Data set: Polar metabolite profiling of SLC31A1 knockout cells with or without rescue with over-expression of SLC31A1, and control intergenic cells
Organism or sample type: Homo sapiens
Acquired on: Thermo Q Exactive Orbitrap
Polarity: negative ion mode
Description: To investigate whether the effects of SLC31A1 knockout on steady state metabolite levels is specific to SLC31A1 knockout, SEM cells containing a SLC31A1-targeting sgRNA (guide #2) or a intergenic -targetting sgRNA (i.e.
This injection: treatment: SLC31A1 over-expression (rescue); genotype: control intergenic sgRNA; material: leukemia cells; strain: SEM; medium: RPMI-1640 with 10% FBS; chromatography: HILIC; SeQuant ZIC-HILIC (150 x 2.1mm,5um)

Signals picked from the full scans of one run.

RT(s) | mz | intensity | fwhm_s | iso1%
661 | 321.027 | 1.3e6 | 3 | -
661 | 426.937 | 9.3e5 | 3 | 13
661 | 198.004 | 8.5e5 | 14 | -
661 | 352.982 | 7.9e5 | 3 | -
661 | 236.988 | 7.7e5 | 8 | -
661 | 335.042 | 7.6e5 | 8 | -
661 | 358.955 | 7.4e5 | 10 | -
661 | 145.014 | 7.0e5 | 6 | -
661 | 392.028 | 7.0e5 | 3 | -
661 | 290.020 | 6.8e5 | 8 | -
661 | 297.912 | 6.7e5 | 5 | -
661 | 449.938 | 6.5e5 | 3 | 19
661 | 259.926 | 6.4e5 | 3 | -
661 | 458.902 | 6.0e5 | 3 | -
661 | 127.003 | 6.0e5 | 6 | -
661 | 445.053 | 5.6e5 | 10 | 28
661 | 221.030 | 5.0e5 | 3 | -
661 | 105.015 | 4.9e5 | 5 | -
663 | 506.992 | 4.7e6 | 10 | 35
663 | 545.969 | 1.9e6 | 8 | 22
663 | 529.956 | 1.7e6 | 8 | 14
663 | 549.939 | 5.5e5 | 8 | 22
663 | 503.055 | 5.1e5 | 4 | -
663 | 152.035 | 4.9e5 | 50 | -
664 | 78.959 | 1.0e6 | 8 | -
666 | 426.022 | 4.6e6 | 9 | 13
666 | 237.025 | 1.5e6 | 13 | 11
666 | 134.047 | 1.2e6 | 11 | -
666 | 264.473 | 1.2e6 | 8 | -
666 | 119.035 | 7.1e5 | 13 | -
666 | 289.033 | 5.3e5 | 13 | -
667 | 516.973 | 1.4e6 | 7 | 37
667 | 392.904 | 6.6e5 | 8 | 19
668 | 559.908 | 2.4e6 | 10 | 16
668 | 279.450 | 1.2e6 | 6 | 10
668 | 735.980 | 5.6e5 | 14 | -
668 | 558.911 | 5.2e5 | 8 | -
671 | 136.033 | 3.9e6 | 8 | -
671 | 161.009 | 3.1e6 | 8 | 5
672 | 377.017 | 3.5e6 | 4 | 12
